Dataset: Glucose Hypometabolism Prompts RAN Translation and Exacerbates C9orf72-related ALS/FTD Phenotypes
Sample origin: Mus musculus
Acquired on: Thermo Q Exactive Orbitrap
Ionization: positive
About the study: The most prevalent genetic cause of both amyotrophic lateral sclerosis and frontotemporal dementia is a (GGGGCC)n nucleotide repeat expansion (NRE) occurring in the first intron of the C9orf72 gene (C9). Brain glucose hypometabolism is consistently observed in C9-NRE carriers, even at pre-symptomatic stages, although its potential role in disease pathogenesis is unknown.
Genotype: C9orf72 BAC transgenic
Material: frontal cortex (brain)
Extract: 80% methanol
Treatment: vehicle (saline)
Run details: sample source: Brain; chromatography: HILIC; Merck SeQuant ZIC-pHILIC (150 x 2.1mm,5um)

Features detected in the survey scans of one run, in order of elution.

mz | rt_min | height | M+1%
348.139 | 12.86 | 3.2e4 | -
255.026 | 12.86 | 3.0e4 | -
322.106 | 12.86 | 2.8e4 | -
166.072 | 12.86 | 2.4e4 | -
316.078 | 12.88 | 3.1e5 | 10
188.115 | 12.88 | 1.2e5 | 21
179.128 | 12.88 | 7.4e4 | -
219.169 | 12.88 | 3.2e4 | -
100.039 | 12.88 | 2.6e4 | -
618.073 | 12.90 | 3.2e4 | -
459.114 | 12.90 | 3.2e4 | -
321.057 | 12.93 | 7.4e4 | -
76.076 | 12.93 | 3.9e4 | -
380.857 | 12.93 | 3.8e4 | -
303.047 | 12.95 | 2.1e5 | 8
343.039 | 12.95 | 3.1e4 | -
147.112 | 12.95 | 2.9e4 | -
449.076 | 13.01 | 1.0e5 | -
617.823 | 13.01 | 2.9e4 | -
262.906 | 13.03 | 3.3e4 | -
248.169 | 13.06 | 5.9e4 | -
709.647 | 13.08 | 4.7e4 | -
152.047 | 13.08 | 2.9e4 | -
186.016 | 13.08 | 2.6e4 | -
309.165 | 13.10 | 1.8e5 | -
273.047 | 13.10 | 1.5e5 | -
161.128 | 13.10 | 4.1e4 | -
163.125 | 13.10 | 3.6e4 | -
300.891 | 13.10 | 2.5e4 | -
209.128 | 13.10 | 2.5e4 | -
305.079 | 13.12 | 3.9e4 | -
688.135 | 13.12 | 3.4e4 | -
199.131 | 13.14 | 3.2e4 | -
374.154 | 13.14 | 3.0e4 | -
84.057 | 13.14 | 2.5e4 | -
75.100 | 13.14 | 2.5e4 | -
190.097 | 13.14 | 2.4e4 | -
200.127 | 13.16 | 2.6e4 | -
993.704 | 13.18 | 3.9e4 | -
163.125 | 13.18 | 3.8e4 | -
310.168 | 13.18 | 3.0e4 | -
346.123 | 13.20 | 7.3e4 | -
125.107 | 13.20 | 4.5e4 | -
402.020 | 13.20 | 4.0e4 | -
195.087 | 13.20 | 2.9e4 | -
408.028 | 13.20 | 2.8e4 | -
727.121 | 13.22 | 2.0e5 | 23
405.160 | 13.22 | 9.7e4 | -
442.041 | 13.22 | 6.6e4 | -
431.176 | 13.22 | 5.6e4 | -
178.992 | 13.22 | 5.2e4 | -
749.103 | 13.22 | 4.5e4 | -
462.041 | 13.22 | 4.0e4 | -
163.139 | 13.22 | 3.3e4 | -
153.040 | 13.22 | 2.8e4 | -
543.989 | 13.22 | 2.7e4 | -
193.133 | 13.22 | 2.5e4 | -
621.318 | 13.24 | 8.2e4 | -
522.007 | 13.24 | 3.8e4 | -
506.005 | 13.24 | 3.6e4 | -
216.160 | 13.24 | 2.8e4 | -
519.178 | 13.26 | 7.0e4 | -
422.105 | 13.26 | 5.0e4 | -
298.186 | 13.26 | 4.1e4 | -
471.217 | 13.26 | 4.0e4 | -
189.171 | 13.26 | 3.6e4 | -
621.066 | 13.26 | 3.4e4 | -
329.073 | 13.29 | 8.4e4 | -
417.160 | 13.29 | 4.7e4 | -
191.166 | 13.29 | 4.0e4 | -
213.159 | 13.29 | 3.9e4 | -
205.154 | 13.29 | 3.7e4 | -
131.089 | 13.29 | 2.7e4 | -
232.169 | 13.29 | 2.5e4 | -
74.096 | 13.31 | 4.0e5 | -
194.084 | 13.31 | 2.8e5 | -
709.933 | 13.31 | 2.2e5 | -
190.107 | 13.31 | 1.5e5 | -
239.138 | 13.31 | 1.4e5 | 14
709.790 | 13.31 | 1.4e5 | -
710.220 | 13.31 | 1.3e5 | -
225.015 | 13.31 | 1.2e5 | -
190.156 | 13.31 | 1.1e5 | -
189.152 | 13.31 | 1.0e5 | -
366.095 | 13.31 | 9.9e4 | -
152.070 | 13.31 | 9.5e4 | -
710.364 | 13.31 | 8.9e4 | -
212.086 | 13.31 | 8.7e4 | -
228.195 | 13.31 | 8.1e4 | -
323.090 | 13.31 | 7.7e4 | -
186.123 | 13.31 | 7.3e4 | -
621.568 | 13.31 | 7.3e4 | -
262.050 | 13.31 | 6.9e4 | -
212.105 | 13.31 | 6.1e4 | -
170.092 | 13.31 | 5.9e4 | -
257.149 | 13.31 | 5.4e4 | -
291.118 | 13.31 | 4.8e4 | -
165.113 | 13.31 | 4.6e4 | -
624.093 | 13.31 | 4.5e4 | -
217.107 | 13.31 | 4.3e4 | -
